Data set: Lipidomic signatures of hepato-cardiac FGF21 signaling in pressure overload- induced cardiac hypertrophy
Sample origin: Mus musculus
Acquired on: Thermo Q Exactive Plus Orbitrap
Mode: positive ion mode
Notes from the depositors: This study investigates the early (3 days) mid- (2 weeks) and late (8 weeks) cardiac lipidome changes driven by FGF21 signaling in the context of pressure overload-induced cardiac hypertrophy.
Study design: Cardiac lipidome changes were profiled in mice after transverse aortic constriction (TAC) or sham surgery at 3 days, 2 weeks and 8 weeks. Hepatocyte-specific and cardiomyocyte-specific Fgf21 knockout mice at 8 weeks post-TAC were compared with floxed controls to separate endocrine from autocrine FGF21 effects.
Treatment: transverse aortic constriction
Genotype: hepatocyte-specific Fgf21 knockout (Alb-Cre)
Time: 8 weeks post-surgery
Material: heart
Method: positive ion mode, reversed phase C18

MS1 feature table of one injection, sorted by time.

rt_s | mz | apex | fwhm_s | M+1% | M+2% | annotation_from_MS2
393 | 749.5345 | 3.6e6 | 12 | 40 | - |
393 | 864.6334 | 3.0e6 | 14 | 49 | 18 |
395 | 780.5526 | 1.4e6 | 14 | 44 | - |
397 | 812.5434 | 3.5e6 | 12 | 36 | - |
399 | 724.5290 | 4.2e6 | 8 | 47 | - |
399 | 838.5606 | 1.4e6 | 14 | 56 | - |
401 | 816.5557 | 4.2e6 | 8 | 62 | - |
403 | 820.5857 | 8.3e7 | 10 | 51 | 14 |
403 | 740.5246 | 5.7e7 | 10 | 44 | 11 | PE 36:4, C41H74NO8P [M+H]+
403 | 816.5913 | 2.5e7 | 12 | 49 | 14 | PC O-40:8, C48H82NO7P [M+H]+
403 | 717.5920 | 1.4e7 | 10 | 39 | 9 | SM 35:1;O2, C40H81N2O6P [M+H]+
403 | 855.6231 | 1.4e6 | 8 | - | - |
405 | 784.5840 | 3.6e8 | 14 | 45 | 13 |
405 | 651.5358 | 5.1e6 | 12 | 51 | - |
405 | 965.6605 | 2.7e6 | 13 | 58 | - |
405 | 867.5872 | 2.6e6 | 12 | 47 | - |
405 | 850.5607 | 1.8e6 | 10 | 62 | - |
409 | 846.6020 | 2.6e6 | 13 | 54 | - |
409 | 235.1917 | 2.1e6 | 15 | - | - |
411 | 720.5552 | 9.1e6 | 11 | 44 | 9 | PC 31:0, C39H78NO8P [M+H]+
411 | 202.1440 | 1.5e6 | 19 | - | - |
411 | 788.5451 | 1.4e6 | 17 | 44 | - |
412 | 792.5907 | 8.4e7 | 13 | 49 | 13 | PC O-38:6, C46H82NO7P [M+H]+
414 | 766.5399 | 6.8e7 | 13 | 47 | 12 |
414 | 778.5398 | 7.6e6 | 11 | 41 | - | PE 39:6, C44H76NO8P [M+H]+
414 | 881.6396 | 1.9e6 | 9 | 56 | - |
418 | 629.5512 | 4.4e6 | 8 | 38 | - |
418 | 206.1541 | 2.0e6 | 63 | - | - |
420 | 808.5858 | 5.7e7 | 13 | 49 | - |
420 | 716.5243 | 4.8e7 | 10 | 44 | 9 |
420 | 792.5561 | 6.1e6 | 8 | 49 | - | C45H79NO8P+
420 | 743.6081 | 2.2e6 | 10 | - | - | SM 37:2;O2, C42H83N2O6P [M+H]+
420 | 831.6235 | 1.3e6 | 10 | - | - |
422 | 818.6067 | 1.3e7 | 12 | 52 | 14 |
422 | 1464.0437 | 3.6e6 | 8 | 99 | - |
424 | 748.5271 | 4.2e8 | 11 | 46 | 12 |
424 | 766.5753 | 4.1e7 | 13 | 47 | 12 | C44H81NO7P+
424 | 1496.0490 | 7.0e6 | 8 | 84 | 34 |
424 | 863.6286 | 5.8e6 | 11 | 56 | 17 |
424 | 603.5357 | 4.4e6 | 22 | 42 | - | C39H72O5 [M+H-H2O]+
424 | 607.5094 | 2.8e6 | 9 | 43 | - |
424 | 266.2842 | 2.6e6 | 11 | - | - |
424 | 364.2611 | 2.5e6 | 9 | - | - |
424 | 385.2738 | 2.3e6 | 9 | - | - |
426 | 770.5105 | 1.7e6 | 13 | 44 | - |
426 | 508.2829 | 1.3e6 | 13 | - | - |
428 | 228.1708 | 9.7e6 | 59 | 13 | - | C11H22N3O2+
428 | 746.5721 | 7.4e6 | 17 | 44 | - |
429 | 778.5397 | 5.2e7 | 9 | 47 | 11 | PE 39:6, C44H76NO8P [M+H]+
429 | 292.2131 | 4.3e6 | 63 | - | - |
429 | 252.2182 | 4.2e6 | 63 | - | - |
429 | 234.1602 | 2.2e6 | 67 | - | - |
429 | 250.2025 | 2.0e6 | 61 | - | - |
429 | 252.1706 | 1.8e6 | 63 | - | - |
429 | 208.1446 | 1.8e6 | 65 | - | - |
431 | 242.1863 | 5.6e6 | 59 | 12 | - |
431 | 184.1697 | 4.5e6 | 105 | 12 | - |
431 | 263.2230 | 4.1e6 | 82 | 17 | - |
431 | 238.1550 | 3.1e6 | 61 | - | - |
431 | 235.1917 | 2.6e6 | 25 | - | - |
431 | 263.2118 | 2.4e6 | 63 | - | - |
431 | 253.2022 | 2.1e6 | 65 | - | - |
431 | 266.2338 | 1.9e6 | 65 | - | - |
431 | 239.1754 | 1.6e6 | 79 | - | - |
433 | 742.5402 | 3.8e7 | 9 | 44 | 11 |
433 | 796.5860 | 2.4e7 | 11 | 54 | 13 | C45H83NO8P+
433 | 804.5910 | 3.9e6 | 13 | 51 | - |
433 | 176.1185 | 2.9e6 | 63 | - | - |
433 | 306.2288 | 1.7e6 | 65 | - | - |
435 | 774.5445 | 1.6e8 | 12 | 49 | 13 | C45H77NO7P+
435 | 810.6016 | 9.2e6 | 27 | 52 | 14 | PC 38:4, C46H84NO8P [M+H]+
435 | 221.1762 | 2.1e6 | 63 | - | - | C12H21N4+
435 | 889.6442 | 1.8e6 | 12 | 68 | - |
435 | 245.1649 | 1.3e6 | 63 | - | - |
437 | 804.5554 | 1.8e6 | 13 | 50 | - | C46H79NO8P+
439 | 166.1228 | 9.5e6 | 107 | - | - | C10H16NO+
439 | 822.6020 | 5.0e6 | 13 | 48 | - |
439 | 194.1290 | 1.5e6 | 69 | - | - |
439 | 291.2178 | 1.5e6 | 61 | - | - |
439 | 796.5265 | 1.4e6 | 13 | - | - |
441 | 256.2019 | 8.0e6 | 61 | - | - |
441 | 276.2070 | 4.3e6 | 63 | - | - |
441 | 278.2339 | 3.3e6 | 65 | 17 | - |
441 | 260.2121 | 2.9e6 | 63 | - | - | C16H26N3+
441 | 261.1961 | 2.8e6 | 65 | - | - |
441 | 262.1914 | 2.4e6 | 65 | - | - |
441 | 248.2122 | 2.1e6 | 61 | - | - |
441 | 237.1961 | 2.1e6 | 67 | - | - |
441 | 249.1962 | 1.5e6 | 65 | - | - |
441 | 247.1806 | 1.5e6 | 63 | - | - |
443 | 165.1388 | 6.5e6 | 81 | - | - |
443 | 241.1911 | 4.8e6 | 65 | - | - |
443 | 180.1497 | 2.8e6 | 82 | - | - | C10H18N3+
443 | 279.2179 | 2.3e6 | 65 | - | - |
443 | 190.1341 | 2.1e6 | 55 | - | - |
443 | 210.1602 | 2.1e6 | 65 | - | - | C11H20N3O+
443 | 239.1866 | 1.9e6 | 63 | - | - |
443 | 240.1706 | 1.7e6 | 81 | - | - |
443 | 196.1698 | 1.4e6 | 76 | - | - |
443 | 267.2179 | 1.3e6 | 61 | - | - |
445 | 750.5447 | 1.5e7 | 11 | 46 | 11 |
445 | 237.1599 | 1.0e7 | 63 | 16 | - | C13H21N2O2+
445 | 251.1866 | 5.3e6 | 63 | - | - |
445 | 306.2651 | 5.0e6 | 63 | - | - |
445 | 241.2022 | 4.4e6 | 61 | - | - |
445 | 277.2023 | 4.3e6 | 63 | - | - |
445 | 265.2022 | 4.1e6 | 63 | - | - |
445 | 151.1232 | 4.0e6 | 81 | - | - | C9H15N2+
445 | 264.2070 | 2.7e6 | 61 | - | - |
445 | 235.1917 | 2.4e6 | 17 | - | - |
445 | 264.2182 | 2.3e6 | 63 | - | - |
445 | 196.1447 | 2.0e6 | 27 | - | - | C10H18N3O+
445 | 214.1551 | 2.0e6 | 49 | - | - |
445 | 277.2386 | 1.9e6 | 63 | - | - |
445 | 283.2491 | 1.8e6 | 63 | - | - |
445 | 253.1659 | 1.8e6 | 63 | - | - |
445 | 243.1704 | 1.6e6 | 61 | - | - |
445 | 195.1858 | 1.3e6 | 61 | - | - |
445 | 296.2219 | 1.2e6 | 103 | - | - |
446 | 742.5759 | 2.3e7 | 13 | 45 | 10 |
446 | 768.5914 | 6.6e6 | 19 | - | - | PC O-36:4, C44H82NO7P [M+H]+
446 | 284.2332 | 2.9e6 | 61 | - | - |
446 | 185.1650 | 2.8e6 | 65 | - | - | C10H21N2O+
446 | 185.1286 | 2.2e6 | 51 | - | - |
446 | 233.1650 | 2.1e6 | 63 | - | - |
446 | 215.1756 | 1.9e6 | 67 | - | - |
446 | 252.1230 | 1.8e6 | 63 | - | - |
446 | 212.1758 | 1.7e6 | 61 | - | - |
446 | 255.2178 | 1.6e6 | 61 | - | - |
446 | 237.2073 | 1.5e6 | 65 | - | - |
446 | 229.1548 | 1.5e6 | 63 | - | - |
446 | 280.2019 | 1.3e6 | 63 | - | - |
448 | 203.1545 | 3.1e7 | 63 | 15 | - | C13H19N2+
448 | 222.1602 | 3.1e7 | 61 | 13 | - | C12H20N3O+
448 | 236.1758 | 2.7e7 | 61 | 13 | - | C13H22N3O+
448 | 766.5396 | 1.3e7 | 17 | 50 | 11 | C43H77NO8P+
448 | 292.2494 | 1.1e7 | 63 | - | - |
448 | 250.1914 | 7.5e6 | 61 | - | - |
448 | 194.1654 | 7.0e6 | 63 | - | - | C11H20N3+
448 | 154.1228 | 6.9e6 | 67 | - | - |
448 | 217.1701 | 6.8e6 | 63 | 15 | - |
448 | 179.1180 | 5.6e6 | 81 | - | - |
448 | 178.1341 | 5.6e6 | 63 | - | - |
448 | 270.2175 | 4.7e6 | 63 | - | - |
448 | 161.1075 | 3.8e6 | 80 | - | - |
448 | 208.1810 | 3.5e6 | 67 | - | - |
448 | 248.1758 | 3.5e6 | 63 | 21 | - |
448 | 196.1810 | 2.9e6 | 107 | - | - | C11H22N3+
448 | 290.2338 | 2.1e6 | 65 | - | - |
448 | 220.1698 | 1.8e6 | 65 | - | - |
448 | 209.1286 | 1.6e6 | 76 | - | - |
448 | 253.1547 | 1.4e6 | 63 | - | - |
448 | 280.2495 | 1.4e6 | 61 | - | - |
448 | 177.1237 | 1.3e6 | 59 | - | - |
450 | 199.1807 | 3.5e6 | 67 | - | - |
450 | 267.2542 | 1.7e6 | 63 | - | - |
450 | 304.2495 | 1.6e6 | 63 | - | - |
450 | 249.1598 | 1.4e6 | 63 | - | - |
452 | 772.5865 | 3.1e7 | 12 | 48 | 12 | C43H83NO8P+
452 | 794.6073 | 1.5e7 | 12 | 50 | 13 | PC O-38:5, C46H84NO7P [M+H]+
452 | 804.5916 | 5.3e6 | 10 | 47 | - |
452 | 777.5638 | 1.5e6 | 10 | - | - |
454 | 769.5948 | 3.3e6 | 19 | - | - |
456 | 810.6028 | 1.4e7 | 10 | 51 | 13 |
456 | 798.6034 | 2.0e6 | 10 | 45 | - | C45H85NO8P+
456 | 856.5816 | 1.8e6 | 24 | 64 | - | C48H84NO8P [M+Na]+
458 | 724.5289 | 3.3e7 | 12 | 44 | 10 |
460 | 834.5965 | 2.7e9 | 12 | 49 | 11 |
460 | 184.0734 | 4.1e7 | 14 | 7 | - |
460 | 837.5916 | 3.9e6 | 10 | - | - |
460 | 208.7741 | 1.7e6 | 10 | - | - |
462 | 731.6078 | 5.2e7 | 12 | 42 | 10 | SM 36:1;O2, C41H83N2O6P [M+H]+
464 | 744.5911 | 1.1e7 | 14 | 50 | 11 |
464 | 754.5389 | 5.5e6 | 8 | 39 | - | PE 37:4, C42H76NO8P [M+H]+
466 | 750.5442 | 4.8e7 | 12 | 46 | 11 |
466 | 860.6157 | 1.5e7 | 12 | 52 | 18 |
466 | 768.5549 | 2.0e6 | 10 | 43 | - |
468 | 762.5441 | 5.4e6 | 12 | 46 | 12 | C44H77NO7P+
468 | 790.7740 | 5.4e6 | 12 | 69 | 25 |
470 | 734.5711 | 2.8e8 | 12 | 45 | 11 |
470 | 1468.1325 | 3.5e6 | 8 | 85 | 48 |
470 | 789.7681 | 3.3e6 | 12 | - | - |
470 | 792.5906 | 2.3e6 | 14 | - | - |
470 | 780.5551 | 1.7e6 | 12 | 46 | - |
472 | 157.1417 | 5.9e6 | 35 | - | - |
472 | 267.2542 | 1.4e6 | 33 | - | - |
474 | 770.6067 | 3.1e6 | 14 | 51 | - |
474 | 682.5415 | 1.8e6 | 10 | 51 | - |
474 | 250.2024 | 1.6e6 | 31 | - | - |
476 | 776.5592 | 7.1e6 | 11 | 47 | 11 |
476 | 306.2650 | 4.1e6 | 29 | - | - |
476 | 1494.1478 | 1.4e6 | 13 | 81 | 33 |
478 | 247.1805 | 1.3e6 | 31 | - | - |
480 | 782.5671 | 2.9e6 | 15 | 39 | - | C42H82NNaO8P+
480 | 235.1916 | 2.1e6 | 19 | - | - |
482 | 700.5289 | 2.1e7 | 11 | 41 | 9 |
484 | 757.6257 | 1.6e7 | 14 | 32 | 8 | SM 38:2;O2, C43H85N2O6P [M+H]+
484 | 1460.1061 | 1.4e6 | 10 | 109 | - |
485 | 760.5824 | 8.1e8 | 14 | 44 | 11 |
485 | 730.5398 | 2.8e6 | 10 | 44 | - |
485 | 798.6003 | 1.4e6 | 12 | 39 | - |
487 | 762.5446 | 1.6e7 | 10 | 51 | 12 |
487 | 752.5614 | 3.6e6 | 10 | 48 | - |
487 | 820.5862 | 1.5e6 | 10 | 47 | - |
489 | 783.6373 | 1.3e6 | 12 | 54 | - | SM 40:3;O2, C45H87N2O6P [M+H]+
493 | 726.5442 | 4.7e6 | 18 | 51 | 12 |
497 | 792.5537 | 1.1e9 | 12 | 47 | 12 | PE 40:6, C45H78NO8P [M+H]+
497 | 810.5994 | 9.8e8 | 12 | 51 | 14 | PC 38:4, C46H84NO8P [M+H]+
497 | 651.5356 | 1.1e7 | 14 | 47 | 11 |
497 | 907.6543 | 1.0e7 | 14 | 55 | 15 |
497 | 907.6314 | 1.3e6 | 10 | 53 | - |
501 | 818.5694 | 1.8e7 | 10 | 53 | 12 | C47H81NO8P+
503 | 836.6157 | 1.8e8 | 12 | 49 | 13 |
505 | 750.5449 | 8.7e6 | 13 | 47 | 9 |
509 | 848.6172 | 7.5e6 | 15 | 56 | 16 | C49H87NO8P+
515 | 733.6232 | 2.5e6 | 11 | 45 | - | SM 36:0;O2, C41H85N2O6P [M+H]+
515 | 605.5512 | 2.1e6 | 13 | 41 | - | C39H74O5 [M+H-H2O]+
517 | 818.6064 | 3.0e7 | 11 | 50 | 13 | PC O-40:7, C48H84NO7P [M+H]+
519 | 786.5977 | 7.6e8 | 11 | 45 | 11 | PC 36:2, C44H84NO8P [M+H]+
519 | 184.0735 | 1.8e7 | 13 | 5 | - |
519 | 718.5394 | 9.2e6 | 15 | 44 | 9 | PE 34:1, C39H76NO8P [M+H]+
519 | 808.5828 | 2.7e6 | 17 | 48 | - |
519 | 748.5869 | 1.5e6 | 13 | - | - | PC 33:0, C41H82NO8P [M+H]+
522 | 813.6205 | 7.5e6 | 16 | 27 | - |
526 | 778.5552 | 8.3e7 | 10 | 50 | 13 |
526 | 663.4551 | 4.0e7 | 10 | 47 | 10 |
526 | 722.5286 | 2.2e7 | 10 | 45 | 11 |
526 | 790.5545 | 6.4e6 | 10 | 50 | - |
526 | 804.5694 | 4.3e6 | 10 | 51 | - |
526 | 680.4812 | 4.3e6 | 10 | 49 | - |
526 | 850.6099 | 3.9e6 | 8 | 62 | - |
526 | 791.5853 | 2.6e6 | 10 | 70 | - |
526 | 836.5967 | 2.2e6 | 12 | 53 | - |
526 | 738.5442 | 1.8e6 | 10 | 38 | - |
526 | 877.6230 | 1.5e6 | 10 | - | - |
528 | 853.6019 | 2.2e6 | 10 | 53 | - |
528 | 863.6069 | 2.2e6 | 10 | 57 | - |
528 | 864.6276 | 1.6e6 | 10 | - | - |
528 | 867.6169 | 1.6e6 | 10 | 64 | - |
532 | 848.6175 | 5.8e7 | 13 | 53 | 15 | C49H87NO8P+
534 | 768.5541 | 3.3e8 | 13 | 46 | 12 |
534 | 745.6236 | 2.3e7 | 11 | 46 | 11 | SM 37:1;O2, C42H85N2O6P [M+H]+
534 | 883.6547 | 7.1e6 | 13 | 56 | 19 |
534 | 627.5357 | 5.3e6 | 11 | 41 | - |
534 | 764.5609 | 1.3e6 | 9 | - | - |
536 | 771.6385 | 2.3e6 | 11 | 39 | - |
538 | 718.5759 | 5.2e6 | 15 | 41 | - | PC O-32:1, C40H80NO7P [M+H]+
540 | 794.5706 | 3.5e7 | 12 | 47 | 12 | PE 40:5, C45H80NO8P [M+H]+
543 | 748.5865 | 3.4e6 | 15 | 46 | - | PC 33:0, C41H82NO8P [M+H]+
545 | 806.5708 | 5.6e6 | 13 | 47 | 13 |
545 | 634.5417 | 2.0e6 | 9 | - | - |
547 | 820.6229 | 5.7e6 | 19 | 52 | 13 | PC O-40:6, C48H86NO7P [M+H]+
553 | 862.6330 | 3.6e6 | 15 | 52 | 18 | PC 42:6, C50H88NO8P [M+H]+
555 | 744.5904 | 2.3e7 | 13 | 47 | 10 |
555 | 859.6548 | 3.3e6 | 11 | 56 | - |
555 | 603.5354 | 2.1e6 | 12 | 40 | - |
555 | 790.6115 | 1.3e6 | 15 | 43 | - |
557 | 744.5559 | 1.0e8 | 12 | 44 | 11 |
557 | 836.6173 | 4.5e7 | 13 | 52 | 14 |
557 | 774.6029 | 1.3e7 | 19 | 46 | - |
557 | 771.6395 | 5.1e6 | 13 | 46 | - | SM 39:2;O2, C44H87N2O6P [M+H]+
560 | 776.5588 | 3.2e8 | 11 | 51 | 14 |
560 | 812.6173 | 4.8e7 | 13 | 50 | 13 | PC 38:3, C46H86NO8P [M+H]+
560 | 752.5602 | 3.8e6 | 11 | 51 | - |
560 | 794.6064 | 3.5e6 | 13 | 50 | - | PC O-38:5, C46H84NO7P [M+H]+
560 | 770.5721 | 2.5e6 | 13 | 47 | - | C43H81NO8P+
560 | 635.5407 | 1.8e6 | 11 | 44 | - |
560 | 294.3154 | 1.6e6 | 11 | - | - |
560 | 385.2738 | 1.5e6 | 11 | - | - |
562 | 720.5914 | 1.1e7 | 15 | 43 | 9 | PC O-32:0, C40H82NO7P [M+H]+
562 | 891.6598 | 4.5e6 | 13 | 66 | 20 |
564 | 802.5755 | 6.7e6 | 11 | 42 | 11 | C47H81NO7P+
564 | 534.5252 | 3.4e6 | 9 | 35 | - | Cer 35:1;O2, C35H69NO3 [M+H-H2O]+
564 | 264.2182 | 2.4e6 | 101 | - | - |
566 | 552.5358 | 2.5e6 | 9 | - | - | Cer 35:1;O2, C35H69NO3 [M+H]+
566 | 798.5417 | 1.6e6 | 25 | 50 | - |
568 | 806.5706 | 2.4e7 | 11 | 50 | 14 |
570 | 235.1918 | 2.5e6 | 76 | - | - |
574 | 824.6176 | 7.4e6 | 17 | 50 | 15 | C47H87NO8P+
577 | 746.6072 | 4.6e6 | 24 | 44 | 11 |
583 | 850.6335 | 1.3e6 | 13 | 65 | - |
585 | 221.1762 | 2.3e6 | 226 | - | - | C12H21N4+
589 | 778.5760 | 7.7e6 | 13 | 47 | 12 |
594 | 794.5708 | 2.8e7 | 11 | 52 | 12 |
594 | 770.6068 | 1.7e6 | 21 | 54 | - |
594 | 909.6705 | 1.3e6 | 11 | 53 | - |
596 | 702.5444 | 4.6e6 | 13 | 40 | - |
598 | 770.5707 | 6.9e6 | 11 | 49 | 10 | C43H81NO8P+
600 | 800.6176 | 7.6e6 | 17 | 48 | 13 | C45H87NO8P+
604 | 774.5418 | 1.6e6 | 11 | - | - |
604 | 867.6601 | 1.3e6 | 11 | 58 | - |
605 | 752.5604 | 2.9e7 | 11 | 46 | 11 |
609 | 838.6333 | 6.6e6 | 13 | 50 | 15 |
611 | 778.5755 | 1.7e7 | 13 | 49 | 13 |
611 | 862.6332 | 7.7e6 | 13 | 52 | 14 | PC 42:6, C50H88NO8P [M+H]+
611 | 782.5704 | 4.1e6 | 13 | 52 | - |
613 | 759.6388 | 7.1e7 | 15 | 46 | 12 | SM 38:1;O2, C43H87N2O6P [M+H]+
613 | 785.6541 | 2.4e6 | 15 | 48 | - | SM 40:2;O2, C45H89N2O6P [M+H]+
617 | 781.6203 | 1.9e6 | 17 | 47 | - |
619 | 772.6225 | 2.3e6 | 21 | 50 | - | PC O-36:2, C44H86NO7P [M+H]+
621 | 264.2182 | 2.2e6 | 39 | - | - |
626 | 762.6018 | 2.0e7 | 17 | 45 | 11 | PC 34:0, C42H84NO8P [M+H]+
636 | 728.5600 | 2.0e7 | 15 | 44 | 11 |
637 | 811.6695 | 1.3e7 | 15 | 51 | 15 |
637 | 758.5707 | 1.7e6 | 13 | 43 | - |
637 | 754.5758 | 1.6e6 | 15 | 62 | - |
639 | 184.0736 | 4.7e6 | 21 | - | - |
641 | 788.6171 | 1.7e8 | 19 | 49 | 12 | PC 36:1, C44H86NO8P [M+H]+
641 | 785.6550 | 1.7e7 | 13 | 48 | 13 | SM 40:2;O2, C45H89N2O6P [M+H]+
643 | 810.5995 | 2.8e6 | 28 | 49 | - |
643 | 790.5763 | 2.0e6 | 15 | 56 | - | C46H81NO7P+
643 | 780.5922 | 1.9e6 | 13 | 48 | - |
647 | 796.5862 | 2.9e6 | 13 | 55 | - |
651 | 264.2181 | 2.1e6 | 15 | - | - |
652 | 820.5863 | 3.6e6 | 13 | 51 | - |
656 | 838.6334 | 1.4e6 | 19 | 48 | - |
666 | 720.5545 | 1.7e6 | 13 | 43 | - |
666 | 730.5756 | 1.3e6 | 15 | 44 | - |
667 | 814.6331 | 6.7e6 | 23 | 46 | 14 | PC 38:2, C46H88NO8P [M+H]+
671 | 177.1237 | 1.6e6 | 158 | - | - |
673 | 778.5757 | 1.7e6 | 15 | 43 | - |
683 | 235.1917 | 2.6e6 | 9 | - | - |
684 | 264.2181 | 2.2e6 | 60 | - | - |
686 | 746.5704 | 8.0e6 | 15 | 47 | 11 |
688 | 235.1918 | 2.8e6 | 28 | - | - |
703 | 799.6697 | 1.8e6 | 17 | 41 | - | SM 41:2;O2, C46H91N2O6P [M+H]+
707 | 773.6542 | 1.2e7 | 18 | 48 | 12 | SM 39:1;O2, C44H89N2O6P [M+H]+
735 | 186.1239 | 1.8e6 | 142 | - | - |
735 | 830.6068 | 1.5e6 | 15 | 54 | - | C49H85NO7P+
736 | 235.1917 | 2.6e6 | 11 | - | - |
736 | 802.6332 | 1.9e6 | 28 | 51 | - | PC 37:1, C45H88NO8P [M+H]+
736 | 780.5912 | 1.7e6 | 13 | 45 | - |
738 | 804.5913 | 2.0e7 | 13 | 53 | 14 | C47H83NO7P+
738 | 826.5731 | 1.5e6 | 15 | 46 | - |
740 | 799.6699 | 3.3e6 | 17 | 50 | - | SM 41:2;O2, C46H91N2O6P [M+H]+
740 | 264.2181 | 2.2e6 | 26 | - | - |
761 | 177.1237 | 1.9e6 | 89 | - | - |
766 | 235.1918 | 2.7e6 | 21 | - | - |
781 | 730.5755 | 2.1e6 | 11 | 41 | - |
785 | 174.1491 | 1.7e6 | 520 | - | - |
787 | 813.6849 | 1.1e8 | 9 | 50 | 14 | SM 42:2;O2, C47H93N2O6P [M+H]+
787 | 780.5915 | 7.0e6 | 7 | 45 | - |
789 | 184.0735 | 8.7e6 | 9 | - | - |
789 | 806.6069 | 2.6e6 | 7 | 48 | - |
791 | 787.6694 | 1.6e8 | 7 | 50 | 12 |
791 | 681.6510 | 1.9e6 | 15 | 45 | - |
791 | 809.6514 | 1.4e6 | 8 | - | - |
792 | 790.6333 | 3.7e6 | 9 | - | - | C44H89NO8P+
792 | 701.6199 | 2.0e6 | 20 | 44 | - |
792 | 816.7196 | 1.6e6 | 19 | 57 | - |
794 | 816.6486 | 1.5e7 | 9 | 49 | 14 | PC 38:1, C46H90NO8P [M+H]+
796 | 756.5911 | 7.1e6 | 6 | - | - |
796 | 235.1917 | 3.3e6 | 19 | - | - |
796 | 369.4284 | 1.3e6 | 44 | - | - |
798 | 264.2181 | 2.6e6 | 30 | - | - |
804 | 800.7251 | 1.4e6 | 37 | 60 | - |
805 | 368.4251 | 5.2e6 | 42 | - | - |
807 | 698.2559 | 2.2e6 | 7 | 56 | - |
809 | 827.7011 | 1.9e6 | 6 | - | - |
811 | 801.6856 | 5.8e7 | 7 | 52 | 12 |
818 | 235.1918 | 3.4e6 | 31 | - | - |
820 | 778.5545 | 3.6e6 | 53 | - | - |
824 | 177.1237 | 2.0e6 | 67 | - | - |
829 | 815.7010 | 5.6e7 | 7 | 51 | 13 | SM 42:1;O2, C47H95N2O6P [M+H]+
829 | 264.2182 | 2.9e6 | 28 | - | - |
829 | 837.6830 | 2.1e6 | 7 | - | - |
833 | 779.5580 | 2.0e6 | 50 | - | - |
835 | 235.1918 | 3.5e6 | 15 | - | - |
835 | 630.6190 | 3.0e6 | 7 | - | - | Cer 42:2;O2, C42H81NO3 [M+H-H2O]+
836 | 772.2749 | 3.7e6 | 7 | 75 | 48 |
844 | 264.2182 | 3.1e6 | 15 | - | - |
846 | 829.7172 | 1.6e6 | 9 | - | - |
849 | 162.1124 | 1.3e6 | 38 | - | - |
853 | 264.2182 | 3.0e6 | 14 | - | - |
855 | 235.1918 | 3.8e6 | 13 | - | - |
860 | 846.2940 | 3.6e6 | 7 | 80 | 58 |
876 | 812.6556 | 3.2e8 | 5 | 58 | 17 |
876 | 795.6296 | 3.0e8 | 5 | 59 | - |
876 | 854.7031 | 1.0e8 | 5 | 63 | - |
876 | 204.1578 | 1.3e7 | 358 | - | - |
876 | 235.1918 | 5.5e6 | 22 | - | - |
876 | 221.1762 | 5.5e6 | 181 | - | - | C12H21N4+
876 | 252.2182 | 4.9e6 | 491 | - | - |
876 | 186.1239 | 4.4e6 | 18 | - | - |
876 | 264.2182 | 4.2e6 | 20 | - | - |
876 | 304.2496 | 4.1e6 | 325 | - | - |
876 | 236.1866 | 1.5e6 | 179 | - | - |
882 | 647.5045 | 5.3e6 | 7 | - | - |
889 | 264.2182 | 2.8e6 | 11 | - | - |
891 | 599.5046 | 5.6e7 | 7 | 43 | - |
891 | 1449.9809 | 1.1e7 | 6 | 92 | - |
891 | 1467.0076 | 1.0e7 | 6 | 93 | - |
891 | 162.1125 | 1.3e6 | 31 | - | - |
898 | 235.1918 | 4.0e6 | 22 | - | - |
905 | 601.5202 | 2.5e6 | 7 | - | - |
905 | 868.7403 | 2.2e6 | 9 | - | - |
909 | 944.7714 | 2.0e7 | 6 | - | - | TG 58:10, C61H98O6 [M+NH4]+
911 | 235.1918 | 4.6e6 | 13 | - | - |
912 | 970.7870 | 3.7e6 | 11 | - | - |
919 | 971.7910 | 2.7e6 | 11 | - | - |
